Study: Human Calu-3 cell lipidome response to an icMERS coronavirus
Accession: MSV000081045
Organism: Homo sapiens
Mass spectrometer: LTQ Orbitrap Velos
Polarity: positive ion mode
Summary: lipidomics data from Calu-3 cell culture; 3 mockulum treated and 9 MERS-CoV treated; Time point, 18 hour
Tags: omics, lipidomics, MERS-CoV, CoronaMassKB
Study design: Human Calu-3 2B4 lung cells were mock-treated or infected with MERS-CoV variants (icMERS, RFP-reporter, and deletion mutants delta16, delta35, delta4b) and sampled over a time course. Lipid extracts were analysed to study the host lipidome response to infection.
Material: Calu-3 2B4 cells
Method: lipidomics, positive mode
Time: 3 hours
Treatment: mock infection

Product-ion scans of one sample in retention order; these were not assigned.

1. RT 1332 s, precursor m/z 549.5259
| m/z | rel. int. |
|---|---|
| 281.255 | 100 |
| 282.257 | 54 |
| 280.245 | 42 |
| 269.263 | 30 |
| 531.472 | 28 |
| 268.278 | 22 |
| 270.304 | 19 |
| 533.317 | 14 |
| 369.275 | 11 |
| 532.518 | 10 |
| 489.283 | 9 |
| 264.297 | 8 |
| 464.348 | 8 |
| 462.290 | 7 |
| 246.282 | 7 |
| 265.302 | 6 |
| 221.114 | 6 |
| 443.249 | 5 |
| 363.192 | 5 |
| 461.298 | 4 |
| 465.229 | 4 |
| 444.378 | 4 |
| 487.430 | 3 |
| 438.198 | 3 |
| 224.224 | 3 |
| 295.083 | 3 |
| 490.339 | 2 |
| 513.478 | 2 |

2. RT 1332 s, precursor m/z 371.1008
| m/z | rel. int. |
|---|---|
| 195.036 | 100 |
| 106.086 | 54 |
| 285.010 | 52 |
| 116.968 | 38 |
| 266.999 | 32 |
| 309.279 | 18 |
| 355.069 | 11 |
| 281.051 | 10 |
| 310.283 | 8 |
| 268.951 | 7 |
| 299.062 | 6 |
| 107.090 | 5 |
| 149.045 | 4 |
| 192.896 | 3 |
| 313.235 | 3 |
| 268.977 | 3 |
| 104.038 | 3 |
| 159.909 | 3 |
| 112.056 | 3 |
| 318.378 | 2 |
| 315.162 | 2 |
| 107.085 | 2 |

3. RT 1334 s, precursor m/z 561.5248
| m/z | rel. int. |
|---|---|
| 281.213 | 100 |
| 282.233 | 56 |
| 280.222 | 52 |
| 544.471 | 29 |
| 543.486 | 17 |
| 264.213 | 11 |
| 461.421 | 9 |
| 390.297 | 8 |
| 526.489 | 8 |
| 545.462 | 6 |
| 294.261 | 5 |
| 503.428 | 4 |
| 246.240 | 4 |
| 389.427 | 3 |
| 501.372 | 3 |
| 499.427 | 3 |
| 265.245 | 3 |
| 519.304 | 3 |
| 247.159 | 3 |
| 487.557 | 3 |
| 418.705 | 2 |
| 504.355 | 2 |
| 245.227 | 2 |
| 184.004 | 2 |
| 443.306 | 2 |
| 431.482 | 2 |
| 171.182 | 2 |
| 417.279 | 2 |

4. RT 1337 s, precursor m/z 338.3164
| m/z | rel. int. |
|---|---|
| 321.354 | 100 |
| 320.288 | 76 |
| 296.231 | 19 |
| 282.299 | 18 |
| 278.257 | 15 |
| 303.369 | 15 |
| 156.170 | 11 |
| 253.160 | 11 |
| 254.308 | 9 |
| 198.095 | 9 |
| 210.261 | 8 |
| 244.995 | 8 |
| 240.207 | 8 |
| 310.243 | 7 |
| 226.255 | 7 |
| 307.258 | 7 |
| 224.238 | 7 |
| 265.155 | 6 |
| 242.069 | 6 |
| 170.171 | 6 |
| 281.100 | 5 |
| 251.301 | 5 |
| 275.315 | 5 |
| 176.906 | 4 |
| 239.144 | 4 |
| 211.136 | 4 |
| 212.136 | 4 |
| 279.259 | 4 |

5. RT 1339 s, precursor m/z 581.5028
| m/z | rel. int. |
|---|---|
| 563.472 | 100 |
| 564.470 | 76 |
| 497.297 | 72 |
| 521.471 | 58 |
| 495.872 | 53 |
| 525.370 | 41 |
| 440.462 | 40 |
| 522.356 | 39 |
| 493.776 | 36 |
| 449.503 | 34 |
| 565.268 | 32 |
| 526.265 | 32 |
| 545.355 | 31 |
| 528.345 | 30 |
| 302.165 | 29 |
| 300.698 | 27 |
| 443.443 | 26 |
| 524.707 | 25 |
| 184.001 | 25 |
| 405.327 | 23 |
| 529.411 | 21 |
| 282.694 | 21 |
| 481.392 | 19 |
| 483.026 | 19 |
| 523.515 | 19 |
| 349.291 | 18 |
| 535.487 | 17 |
| 508.469 | 17 |

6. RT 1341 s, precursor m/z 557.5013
| m/z | rel. int. |
|---|---|
| 540.432 | 100 |
| 539.284 | 73 |
| 522.667 | 37 |
| 497.657 | 32 |
| 515.443 | 30 |
| 499.315 | 30 |
| 472.191 | 19 |
| 311.274 | 16 |
| 470.471 | 15 |
| 521.465 | 15 |
| 546.462 | 13 |
| 473.269 | 12 |
| 523.458 | 12 |
| 400.472 | 12 |
| 288.956 | 12 |
| 199.236 | 12 |
| 409.384 | 12 |
| 295.350 | 12 |
| 302.357 | 11 |
| 475.083 | 11 |
| 280.343 | 11 |
| 425.112 | 10 |
| 253.250 | 10 |
| 494.266 | 10 |
| 412.133 | 9 |
| 505.686 | 9 |
| 495.980 | 9 |
| 514.432 | 9 |

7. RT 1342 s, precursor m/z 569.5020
| m/z | rel. int. |
|---|---|
| 552.496 | 100 |
| 465.262 | 97 |
| 483.439 | 70 |
| 553.593 | 55 |
| 551.335 | 50 |
| 509.335 | 45 |
| 484.306 | 40 |
| 466.235 | 27 |
| 309.118 | 24 |
| 302.251 | 23 |
| 451.405 | 20 |
| 511.380 | 17 |
| 561.193 | 17 |
| 487.301 | 15 |
| 527.284 | 15 |
| 496.793 | 14 |
| 414.114 | 14 |
| 526.279 | 13 |
| 523.813 | 13 |
| 339.272 | 12 |
| 481.400 | 11 |
| 525.199 | 11 |
| 499.005 | 11 |
| 534.568 | 11 |
| 273.219 | 11 |
| 303.176 | 10 |
| 478.583 | 10 |
| 227.092 | 10 |

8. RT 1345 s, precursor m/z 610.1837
| m/z | rel. int. |
|---|---|
| 355.070 | 100 |
| 221.084 | 30 |
| 285.010 | 20 |
| 281.051 | 20 |
| 400.985 | 14 |
| 299.062 | 13 |
| 149.045 | 13 |
| 266.999 | 11 |
| 415.037 | 10 |
| 239.095 | 9 |
| 418.995 | 4 |
| 147.066 | 4 |
| 344.977 | 4 |
| 326.966 | 2 |
| 489.055 | 2 |
| 225.043 | 2 |
| 167.056 | 2 |
| 339.039 | 1 |

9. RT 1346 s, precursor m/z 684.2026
| m/z | rel. int. |
|---|---|
| 341.018 | 100 |
| 355.070 | 85 |
| 429.088 | 79 |
| 359.029 | 70 |
| 221.084 | 42 |
| 225.043 | 22 |
| 149.045 | 22 |
| 281.051 | 17 |
| 400.984 | 14 |
| 239.095 | 13 |
| 285.010 | 11 |
| 299.062 | 11 |
| 207.032 | 9 |
| 475.003 | 8 |
| 147.066 | 6 |
| 223.064 | 6 |
| 266.999 | 6 |
| 489.056 | 5 |
| 295.103 | 5 |
| 415.036 | 4 |
| 418.995 | 4 |
| 167.055 | 2 |
| 209.012 | 2 |
| 373.082 | 1 |
| 326.964 | 1 |

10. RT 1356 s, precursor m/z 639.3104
| m/z | rel. int. |
|---|---|
| 583.249 | 100 |
| 527.186 | 32 |
| 582.246 | 22 |
| 639.312 | 15 |
| 526.184 | 15 |
| 394.090 | 8 |
| 395.091 | 7 |
| 393.087 | 4 |
| 337.024 | 3 |
| 471.126 | 2 |
| 338.028 | 2 |
| 470.122 | 2 |
| 339.029 | 2 |
| 525.180 | 2 |

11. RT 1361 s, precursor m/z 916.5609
| m/z | rel. int. |
|---|---|
| 581.243 | 100 |
| 637.306 | 30 |
| 525.181 | 22 |
| 393.087 | 6 |
| 337.024 | 2 |
| 263.237 | 2 |
| 245.227 | 1 |
| 469.116 | 1 |

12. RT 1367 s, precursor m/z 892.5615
| m/z | rel. int. |
|---|---|
| 581.243 | 100 |
| 637.306 | 30 |
| 525.180 | 24 |
| 256.264 | 13 |
| 393.087 | 7 |
| 337.024 | 2 |
| 469.120 | 2 |

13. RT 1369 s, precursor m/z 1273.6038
| m/z | rel. int. |
|---|---|
| 637.402 | 100 |
| 581.336 | 41 |
| 525.265 | 15 |
| 469.169 | 4 |

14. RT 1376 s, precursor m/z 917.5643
| m/z | rel. int. |
|---|---|
| 582.245 | 100 |
| 583.249 | 85 |
| 581.242 | 40 |
| 639.311 | 29 |
| 638.308 | 24 |
| 526.184 | 21 |
| 527.187 | 16 |
| 525.179 | 15 |
| 393.087 | 8 |
| 637.304 | 7 |
| 394.088 | 5 |
| 337.021 | 4 |
| 469.102 | 3 |
| 395.094 | 2 |
| 851.335 | 2 |
| 584.732 | 2 |
| 567.416 | 2 |
| 601.318 | 2 |
| 527.708 | 2 |
| 286.096 | 1 |
| 613.279 | 1 |
| 665.992 | 1 |
| 746.706 | 1 |
| 298.050 | 1 |
| 171.089 | 1 |

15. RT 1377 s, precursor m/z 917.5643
| m/z | rel. int. |
|---|---|
| 639.415 | 100 |
| 638.426 | 93 |
| 637.437 | 31 |
| 280.269 | 5 |
| 281.266 | 4 |
| 582.360 | 3 |
| 583.403 | 2 |
| 282.290 | 2 |
| 263.175 | 2 |
| 581.420 | 1 |

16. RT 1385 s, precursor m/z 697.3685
| m/z | rel. int. |
|---|---|
| 581.243 | 100 |
| 637.306 | 73 |
| 659.286 | 16 |
| 525.182 | 5 |
| 469.081 | 3 |
| 630.497 | 3 |
| 465.705 | 3 |
| 682.723 | 3 |
| 439.939 | 3 |
| 379.344 | 3 |
| 395.960 | 3 |
| 114.100 | 3 |
| 139.938 | 3 |
| 391.348 | 3 |
| 370.923 | 3 |
| 184.155 | 2 |
| 410.940 | 2 |
| 255.952 | 2 |
| 187.201 | 2 |

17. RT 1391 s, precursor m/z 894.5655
| m/z | rel. int. |
|---|---|
| 582.246 | 100 |
| 583.249 | 91 |
| 493.113 | 44 |
| 581.244 | 39 |
| 639.311 | 37 |
| 659.287 | 35 |
| 638.309 | 30 |
| 526.184 | 25 |
| 527.187 | 18 |
| 256.264 | 15 |
| 525.178 | 13 |
| 257.267 | 11 |
| 637.308 | 7 |
| 394.091 | 6 |
| 393.086 | 5 |
| 660.296 | 3 |
| 494.112 | 2 |
| 258.270 | 2 |
| 458.852 | 2 |
| 337.025 | 2 |
| 470.120 | 2 |
| 184.073 | 2 |
| 395.089 | 2 |
| 469.107 | 2 |
| 581.011 | 2 |
| 475.662 | 2 |
| 185.815 | 2 |
| 255.993 | 2 |

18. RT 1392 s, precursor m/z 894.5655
| m/z | rel. int. |
|---|---|
| 639.384 | 100 |
| 638.419 | 80 |
| 637.393 | 24 |
| 659.386 | 4 |
| 582.404 | 2 |
| 583.276 | 2 |
| 256.312 | 1 |
| 257.311 | 1 |

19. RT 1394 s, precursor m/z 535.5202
| m/z | rel. int. |
|---|---|
| 280.219 | 100 |
| 519.075 | 98 |
| 503.102 | 39 |
| 268.235 | 22 |
| 281.018 | 16 |
| 256.281 | 11 |
| 517.421 | 8 |
| 263.245 | 7 |
| 299.077 | 5 |
| 245.248 | 3 |
| 475.499 | 2 |
| 490.456 | 2 |
| 489.514 | 1 |
| 415.237 | 1 |
| 375.360 | 1 |

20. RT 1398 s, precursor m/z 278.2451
| m/z | rel. int. |
|---|---|
| 261.216 | 100 |
| 243.216 | 36 |
| 260.240 | 16 |
| 182.127 | 8 |
| 177.166 | 6 |
| 163.161 | 5 |
| 173.138 | 5 |
| 180.182 | 4 |
| 215.253 | 4 |
| 175.090 | 4 |
| 198.210 | 3 |
| 137.149 | 3 |
| 187.115 | 3 |
| 165.153 | 3 |
| 233.245 | 3 |
| 250.213 | 2 |
| 123.110 | 2 |
| 166.178 | 2 |
| 170.134 | 2 |
| 184.198 | 2 |
| 152.152 | 2 |
| 151.086 | 2 |
| 168.097 | 2 |
| 161.077 | 2 |
| 219.183 | 2 |
| 261.912 | 2 |
| 192.184 | 2 |

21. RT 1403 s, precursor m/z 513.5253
| m/z | rel. int. |
|---|---|
| 257.267 | 100 |
| 256.264 | 49 |
| 258.270 | 48 |
| 164.919 | 2 |
| 375.788 | 2 |
| 422.981 | 2 |
| 257.176 | 2 |
| 111.089 | 2 |
| 345.726 | 2 |
| 168.869 | 2 |
| 114.153 | 2 |

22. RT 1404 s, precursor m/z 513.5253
| m/z | rel. int. |
|---|---|
| 257.228 | 100 |
| 256.223 | 56 |
| 258.219 | 55 |
| 495.406 | 1 |

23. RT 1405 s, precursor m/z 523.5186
| m/z | rel. int. |
|---|---|
| 184.073 | 100 |
| 256.264 | 45 |
| 463.228 | 40 |
| 395.875 | 37 |
| 395.378 | 34 |
| 104.107 | 28 |
| 243.100 | 21 |
| 268.265 | 21 |
| 404.379 | 17 |
| 185.078 | 16 |
| 282.238 | 11 |
| 519.768 | 11 |
| 409.294 | 10 |
| 203.845 | 10 |
| 447.257 | 10 |
| 138.819 | 9 |

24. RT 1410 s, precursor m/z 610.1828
| m/z | rel. int. |
|---|---|
| 355.070 | 100 |
| 221.085 | 32 |
| 285.010 | 22 |
| 281.051 | 19 |
| 400.985 | 16 |
| 299.062 | 14 |
| 149.045 | 14 |
| 266.999 | 11 |
| 415.037 | 10 |
| 239.095 | 9 |
| 418.996 | 4 |
| 147.066 | 4 |
| 354.232 | 4 |
| 344.977 | 3 |
| 326.966 | 3 |
| 489.056 | 2 |
| 225.044 | 2 |
| 167.056 | 2 |
| 341.018 | 1 |
| 371.101 | 1 |
| 355.225 | 1 |

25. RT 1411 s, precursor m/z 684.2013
| m/z | rel. int. |
|---|---|
| 341.018 | 100 |
| 355.070 | 89 |
| 429.088 | 84 |
| 359.029 | 75 |
| 221.084 | 47 |
| 149.045 | 23 |
| 225.043 | 23 |
| 281.051 | 19 |
| 400.984 | 15 |
| 239.095 | 15 |
| 299.062 | 12 |
| 285.010 | 11 |
| 475.003 | 9 |
| 207.032 | 9 |
| 147.066 | 8 |
| 223.064 | 6 |
| 266.999 | 6 |
| 295.103 | 6 |
| 489.056 | 5 |
| 415.037 | 4 |
| 418.995 | 4 |
| 639.312 | 3 |
| 583.244 | 3 |
| 184.073 | 2 |
| 167.056 | 2 |
| 209.011 | 2 |
| 324.986 | 1 |
| 569.396 | 1 |

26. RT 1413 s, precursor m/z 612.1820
| m/z | rel. int. |
|---|---|
| 357.067 | 100 |
| 355.070 | 63 |
| 356.070 | 42 |
| 221.084 | 36 |
| 149.045 | 26 |
| 285.010 | 25 |
| 281.051 | 20 |
| 402.983 | 19 |
| 287.007 | 19 |
| 223.081 | 18 |
| 283.048 | 15 |
| 417.036 | 13 |
| 239.095 | 12 |
| 299.062 | 12 |
| 266.999 | 12 |
| 301.059 | 11 |
| 222.085 | 11 |
| 286.010 | 10 |
| 268.996 | 10 |
| 147.066 | 7 |
| 282.051 | 7 |
| 300.061 | 7 |
| 400.985 | 7 |
| 401.985 | 6 |
| 420.993 | 5 |
| 346.974 | 5 |
| 268.001 | 5 |
| 241.091 | 4 |

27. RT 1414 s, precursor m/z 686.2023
| m/z | rel. int. |
|---|---|
| 431.087 | 100 |
| 343.016 | 93 |
| 341.018 | 88 |
| 357.068 | 87 |
| 355.070 | 78 |
| 361.026 | 71 |
| 221.084 | 68 |
| 359.029 | 61 |
| 342.018 | 48 |
| 429.088 | 47 |
| 430.089 | 42 |
| 356.070 | 39 |
| 225.043 | 35 |
| 149.045 | 34 |
| 360.029 | 34 |
| 281.051 | 22 |
| 223.080 | 22 |
| 239.095 | 20 |
| 184.073 | 16 |
| 402.984 | 16 |
| 222.085 | 16 |
| 477.003 | 15 |
| 207.033 | 15 |
| 285.010 | 14 |
| 147.066 | 14 |
| 283.049 | 11 |
| 299.061 | 10 |
| 227.040 | 10 |

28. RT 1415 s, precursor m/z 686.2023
| m/z | rel. int. |
|---|---|
| 431.085 | 100 |
| 429.099 | 44 |
| 430.111 | 39 |
| 357.152 | 14 |
| 355.067 | 13 |
| 669.300 | 10 |
| 343.009 | 8 |
| 341.070 | 8 |
| 356.091 | 7 |
| 546.535 | 5 |
| 342.149 | 3 |
| 447.169 | 3 |
| 653.222 | 3 |
| 361.052 | 2 |
| 268.935 | 2 |
| 267.093 | 2 |
| 359.072 | 1 |
| 221.054 | 1 |
| 281.035 | 1 |
| 446.359 | 1 |
| 223.090 | 1 |
| 496.451 | 1 |
| 445.189 | 1 |

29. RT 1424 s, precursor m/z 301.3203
| m/z | rel. int. |
|---|---|
| 283.281 | 100 |
| 271.283 | 34 |
| 284.269 | 31 |
| 92.967 | 23 |

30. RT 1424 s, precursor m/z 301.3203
| m/z | rel. int. |
|---|---|
| 283.261 | 100 |
| 284.219 | 65 |
| 285.199 | 32 |
| 255.196 | 18 |
| 271.302 | 17 |
| 241.218 | 16 |
| 245.213 | 14 |
| 257.307 | 13 |
| 256.275 | 13 |
| 273.290 | 11 |
| 266.295 | 11 |
| 149.050 | 10 |
| 265.119 | 10 |
| 287.254 | 8 |
| 259.207 | 8 |
| 205.145 | 7 |
| 240.076 | 7 |
| 227.081 | 6 |
| 203.183 | 6 |
| 115.058 | 6 |
| 137.159 | 6 |
| 224.137 | 6 |
| 274.260 | 5 |
| 109.026 | 5 |
| 219.140 | 5 |
| 231.166 | 5 |
| 177.221 | 5 |
| 238.134 | 4 |

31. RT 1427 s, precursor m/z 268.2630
| m/z | rel. int. |
|---|---|
| 251.208 | 100 |
| 233.162 | 47 |
| 156.111 | 5 |
| 149.114 | 4 |
| 184.190 | 4 |
| 249.243 | 4 |
| 142.088 | 4 |
| 151.038 | 4 |
| 177.141 | 4 |
| 163.139 | 3 |
| 170.186 | 3 |
| 172.177 | 3 |
| 135.082 | 3 |
| 250.267 | 3 |
| 102.120 | 3 |
| 212.210 | 3 |
| 97.130 | 3 |
| 123.124 | 2 |
| 137.135 | 2 |
| 167.187 | 2 |
| 95.071 | 2 |

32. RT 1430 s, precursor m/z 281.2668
| m/z | rel. int. |
|---|---|
| 265.278 | 100 |
| 247.248 | 53 |
| 212.187 | 6 |
| 198.158 | 6 |
| 170.133 | 4 |
| 184.135 | 4 |
| 177.130 | 4 |
| 191.128 | 4 |
| 264.248 | 3 |
| 163.110 | 3 |
| 149.084 | 3 |
| 156.045 | 3 |
| 142.045 | 3 |
| 135.028 | 3 |
| 128.040 | 2 |
| 109.082 | 2 |
| 97.036 | 2 |
| 151.072 | 2 |
| 165.134 | 2 |
| 111.064 | 2 |
| 123.131 | 2 |
| 137.108 | 2 |
| 95.037 | 2 |
| 81.084 | 2 |
| 167.093 | 2 |
| 114.108 | 2 |
| 153.056 | 1 |
| 266.095 | 1 |

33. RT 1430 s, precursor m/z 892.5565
| m/z | rel. int. |
|---|---|
| 581.242 | 100 |
| 637.305 | 64 |
| 525.179 | 13 |
| 256.263 | 10 |
| 393.087 | 2 |
| 714.273 | 1 |
| 697.948 | 1 |
| 326.656 | 1 |
| 262.852 | 1 |
| 674.459 | 1 |
| 782.067 | 1 |
| 378.929 | 1 |
| 217.223 | 1 |

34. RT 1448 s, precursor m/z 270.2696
| m/z | rel. int. |
|---|---|
| 270.273 | 100 |
| 253.231 | 69 |
| 235.185 | 17 |
| 252.224 | 12 |
| 254.245 | 2 |
| 217.112 | 2 |
| 261.070 | 2 |
| 210.162 | 2 |
| 234.164 | 2 |
| 206.948 | 2 |
| 228.180 | 2 |
| 201.196 | 2 |
| 211.049 | 2 |
| 136.066 | 2 |
| 181.067 | 1 |
| 186.177 | 1 |
| 170.090 | 1 |
| 153.865 | 1 |
| 187.212 | 1 |
| 242.293 | 1 |
| 97.046 | 1 |
| 71.060 | 1 |
| 199.175 | 1 |
| 185.138 | 1 |
| 229.264 | 1 |
| 195.181 | 1 |
| 238.170 | 1 |
| 200.121 | 1 |

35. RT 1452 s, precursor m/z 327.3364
| m/z | rel. int. |
|---|---|
| 98.984 | 100 |
| 268.271 | 71 |
| 155.032 | 17 |
| 304.113 | 16 |
| 91.061 | 15 |
| 281.153 | 15 |
| 92.118 | 13 |

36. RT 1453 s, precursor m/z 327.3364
| m/z | rel. int. |
|---|---|
| 251.052 | 100 |
| 309.312 | 55 |
| 268.311 | 24 |
| 253.302 | 17 |
| 310.370 | 14 |
| 175.026 | 12 |
| 133.065 | 8 |
| 271.326 | 8 |
| 267.249 | 7 |
| 249.204 | 6 |
| 223.153 | 5 |
| 243.262 | 5 |
| 300.277 | 5 |
| 281.119 | 5 |
| 259.214 | 5 |
| 197.109 | 4 |
| 274.345 | 4 |
| 279.324 | 4 |
| 306.758 | 4 |
| 270.119 | 4 |
| 269.132 | 4 |
| 283.183 | 4 |
| 291.258 | 4 |
| 128.989 | 4 |
| 137.106 | 3 |
| 227.156 | 3 |
| 295.325 | 3 |
| 228.186 | 3 |

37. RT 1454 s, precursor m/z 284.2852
| m/z | rel. int. |
|---|---|
| 267.233 | 100 |
| 249.220 | 55 |
| 266.240 | 32 |
| 248.235 | 19 |
| 247.239 | 7 |
| 214.235 | 3 |
| 164.109 | 3 |
| 150.127 | 3 |
| 151.104 | 3 |
| 228.184 | 3 |
| 199.150 | 2 |
| 200.187 | 2 |
| 165.106 | 2 |
| 136.034 | 2 |
| 185.168 | 2 |
| 171.110 | 2 |
| 227.224 | 2 |
| 97.049 | 2 |
| 178.083 | 2 |
| 138.025 | 2 |
| 128.122 | 2 |
| 126.062 | 2 |
| 129.055 | 2 |
| 154.083 | 2 |
| 157.063 | 2 |
| 213.162 | 2 |
| 143.132 | 2 |
| 170.107 | 2 |

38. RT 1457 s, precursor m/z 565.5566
| m/z | rel. int. |
|---|---|
| 283.296 | 100 |
| 284.281 | 55 |
| 282.298 | 54 |
| 266.323 | 2 |
| 265.257 | 2 |
| 267.303 | 1 |

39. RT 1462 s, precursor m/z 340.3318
| m/z | rel. int. |
|---|---|
| 340.330 | 100 |
| 322.398 | 49 |
| 323.287 | 31 |
| 285.305 | 21 |
| 95.099 | 13 |
| 123.061 | 13 |
| 247.310 | 12 |
| 109.048 | 12 |
| 325.059 | 11 |
| 209.030 | 9 |
| 298.302 | 7 |
| 291.348 | 6 |
| 200.161 | 6 |
| 253.195 | 6 |
| 81.108 | 6 |
| 97.063 | 5 |
| 305.323 | 5 |
| 137.054 | 5 |
| 235.152 | 5 |
| 242.072 | 4 |
| 149.082 | 4 |
| 294.352 | 4 |
| 282.232 | 4 |
| 308.294 | 3 |
| 296.863 | 3 |
| 237.175 | 3 |
| 283.139 | 3 |
| 252.251 | 3 |

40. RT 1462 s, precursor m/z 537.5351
| m/z | rel. int. |
|---|---|
| 282.052 | 100 |
| 281.051 | 85 |
| 149.045 | 63 |
| 416.037 | 63 |
| 300.062 | 62 |
| 299.062 | 60 |
| 415.037 | 25 |
| 256.264 | 22 |
| 345.976 | 19 |
| 147.066 | 19 |
| 221.084 | 13 |
| 342.018 | 12 |
| 341.018 | 12 |
| 223.063 | 11 |
| 150.044 | 10 |
| 327.968 | 10 |
| 360.027 | 9 |
| 117.070 | 9 |
| 478.865 | 9 |
| 326.970 | 9 |
| 222.085 | 8 |
| 465.192 | 7 |
| 405.324 | 6 |
| 344.976 | 6 |
| 148.065 | 6 |
| 239.096 | 6 |
| 178.969 | 6 |
| 167.053 | 5 |

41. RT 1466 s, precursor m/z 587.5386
| m/z | rel. int. |
|---|---|
| 306.187 | 100 |
| 569.413 | 74 |
| 570.410 | 59 |
| 282.197 | 57 |
| 445.761 | 43 |
| 527.264 | 42 |
| 305.243 | 23 |
| 545.237 | 21 |
| 447.346 | 17 |
| 529.435 | 15 |
| 289.211 | 14 |
| 497.312 | 13 |
| 434.334 | 13 |
| 528.366 | 12 |
| 304.328 | 11 |
| 321.113 | 11 |
| 554.987 | 10 |
| 489.292 | 10 |
| 394.324 | 10 |
| 512.384 | 8 |
| 400.242 | 8 |
| 542.508 | 8 |
| 253.136 | 8 |
| 399.285 | 8 |
| 455.234 | 8 |
| 499.320 | 7 |
| 369.258 | 7 |
| 319.270 | 7 |

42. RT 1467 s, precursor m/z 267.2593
| m/z | rel. int. |
|---|---|
| 249.264 | 100 |
| 248.275 | 57 |
| 150.069 | 10 |
| 111.054 | 8 |
| 96.122 | 8 |
| 97.064 | 8 |
| 151.153 | 8 |
| 137.069 | 7 |
| 152.121 | 7 |
| 136.122 | 7 |
| 95.054 | 7 |
| 112.067 | 7 |
| 110.152 | 7 |
| 164.207 | 6 |
| 123.112 | 6 |
| 81.098 | 6 |
| 165.113 | 6 |
| 109.068 | 5 |
| 83.031 | 5 |
| 121.059 | 5 |
| 149.116 | 5 |
| 82.086 | 5 |
| 124.147 | 5 |
| 178.160 | 4 |
| 122.043 | 4 |
| 153.106 | 4 |
| 126.130 | 3 |
| 193.219 | 3 |

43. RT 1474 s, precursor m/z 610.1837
| m/z | rel. int. |
|---|---|
| 355.070 | 100 |
| 221.084 | 37 |
| 285.010 | 31 |
| 281.051 | 24 |
| 400.985 | 19 |
| 149.045 | 18 |
| 266.999 | 17 |
| 299.062 | 17 |
| 239.095 | 12 |
| 415.037 | 10 |
| 147.066 | 6 |
| 418.995 | 5 |
| 344.977 | 4 |
| 326.966 | 4 |
| 225.043 | 3 |
| 167.056 | 2 |
| 341.017 | 1 |
| 339.038 | 1 |
| 489.056 | 1 |
| 268.979 | 1 |

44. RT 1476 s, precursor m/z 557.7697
| m/z | rel. int. |
|---|---|
| 540.463 | 100 |
| 417.467 | 40 |
| 539.309 | 35 |
| 541.504 | 31 |
| 411.427 | 29 |
| 523.603 | 29 |
| 522.607 | 24 |
| 416.749 | 20 |
| 497.507 | 20 |
| 425.411 | 17 |
| 482.292 | 17 |
| 459.320 | 14 |
| 549.127 | 14 |
| 297.321 | 14 |
| 311.297 | 13 |
| 418.339 | 13 |
| 521.469 | 13 |
| 362.428 | 11 |
| 276.163 | 11 |
| 502.573 | 10 |
| 277.225 | 10 |
| 428.315 | 10 |
| 413.358 | 9 |
| 483.489 | 8 |
| 395.463 | 8 |
| 313.223 | 8 |
| 457.390 | 8 |
| 386.399 | 8 |

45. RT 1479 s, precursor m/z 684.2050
| m/z | rel. int. |
|---|---|
| 341.018 | 100 |
| 359.029 | 73 |
| 355.070 | 65 |
| 221.084 | 43 |
| 429.088 | 38 |
| 149.045 | 29 |
| 225.043 | 27 |
| 281.051 | 18 |
| 400.985 | 18 |
| 285.010 | 16 |
| 239.095 | 13 |
| 299.062 | 12 |
| 266.999 | 10 |
| 207.032 | 9 |
| 147.066 | 8 |
| 223.064 | 7 |
| 475.004 | 7 |
| 418.995 | 6 |
| 324.985 | 3 |
| 295.103 | 3 |
| 167.056 | 3 |
| 415.037 | 3 |
| 369.182 | 2 |
| 489.059 | 2 |
| 627.290 | 2 |
| 209.012 | 2 |
| 344.978 | 1 |
| 184.072 | 1 |

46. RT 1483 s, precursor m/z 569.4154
| m/z | rel. int. |
|---|---|
| 288.279 | 100 |
| 551.451 | 46 |
| 552.338 | 21 |
| 311.327 | 20 |
| 428.458 | 17 |
| 509.432 | 17 |
| 429.479 | 16 |
| 285.349 | 10 |
| 287.338 | 9 |
| 481.386 | 8 |
| 286.326 | 7 |
| 527.260 | 7 |
| 483.485 | 6 |
| 215.243 | 6 |
| 267.294 | 6 |
| 251.188 | 6 |
| 309.204 | 6 |
| 466.350 | 6 |
| 439.241 | 5 |
| 451.546 | 5 |
| 465.345 | 5 |
| 497.269 | 5 |
| 495.281 | 5 |
| 425.357 | 5 |
| 283.254 | 5 |
| 508.429 | 4 |
| 511.371 | 4 |
| 293.227 | 4 |

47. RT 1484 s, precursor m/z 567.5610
| m/z | rel. int. |
|---|---|
| 284.306 | 100 |
| 285.300 | 70 |
| 283.291 | 69 |
| 286.278 | 21 |
| 282.288 | 17 |
| 549.465 | 6 |
| 267.206 | 3 |
| 495.576 | 3 |
| 266.299 | 2 |
| 268.221 | 2 |
| 249.276 | 2 |
| 509.398 | 1 |
| 507.542 | 1 |
| 531.612 | 1 |
| 550.444 | 1 |
| 248.281 | 1 |

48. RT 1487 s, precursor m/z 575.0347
| m/z | rel. int. |
|---|---|
| 433.900 | 100 |
| 293.264 | 82 |
| 434.401 | 71 |
| 293.765 | 40 |
| 434.902 | 25 |
| 302.270 | 10 |
| 294.261 | 9 |
| 558.526 | 7 |
| 282.280 | 5 |
| 302.771 | 4 |
| 294.288 | 3 |
| 311.306 | 3 |
| 443.408 | 2 |
| 442.905 | 2 |

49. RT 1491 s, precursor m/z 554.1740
| m/z | rel. int. |
|---|---|
| 536.458 | 100 |
| 537.403 | 51 |
| 414.270 | 28 |
| 369.333 | 26 |
| 535.631 | 21 |
| 371.170 | 12 |
| 413.205 | 10 |
| 493.428 | 9 |
| 450.961 | 6 |
| 469.166 | 5 |
| 519.434 | 5 |
| 494.359 | 5 |
| 449.396 | 5 |
| 282.254 | 4 |
| 500.953 | 4 |
| 395.369 | 4 |
| 481.552 | 3 |
| 284.258 | 3 |
| 518.264 | 3 |
| 492.308 | 3 |
| 207.112 | 3 |
| 425.412 | 3 |
| 281.337 | 3 |
| 397.179 | 2 |
| 496.440 | 2 |
| 271.273 | 2 |
| 253.093 | 2 |
| 424.227 | 2 |

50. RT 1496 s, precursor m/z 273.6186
| m/z | rel. int. |
|---|---|
| 196.113 | 100 |
| 261.103 | 25 |
| 192.157 | 24 |

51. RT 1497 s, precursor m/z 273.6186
| m/z | rel. int. |
|---|---|
| 257.120 | 100 |
| 256.148 | 63 |
| 255.202 | 46 |
| 175.152 | 19 |
| 215.062 | 17 |
| 149.092 | 15 |
| 217.230 | 14 |
| 197.164 | 12 |
| 203.184 | 12 |
| 135.072 | 11 |
| 162.990 | 9 |
| 265.256 | 9 |
| 195.175 | 8 |
| 227.278 | 8 |
| 214.009 | 7 |
| 180.001 | 7 |
| 241.256 | 7 |
| 152.048 | 7 |
| 177.168 | 7 |
| 229.001 | 6 |
| 67.006 | 5 |
| 151.110 | 5 |
| 169.107 | 5 |
| 230.212 | 5 |
| 200.189 | 4 |
| 161.076 | 3 |
| 129.044 | 3 |
| 245.257 | 3 |
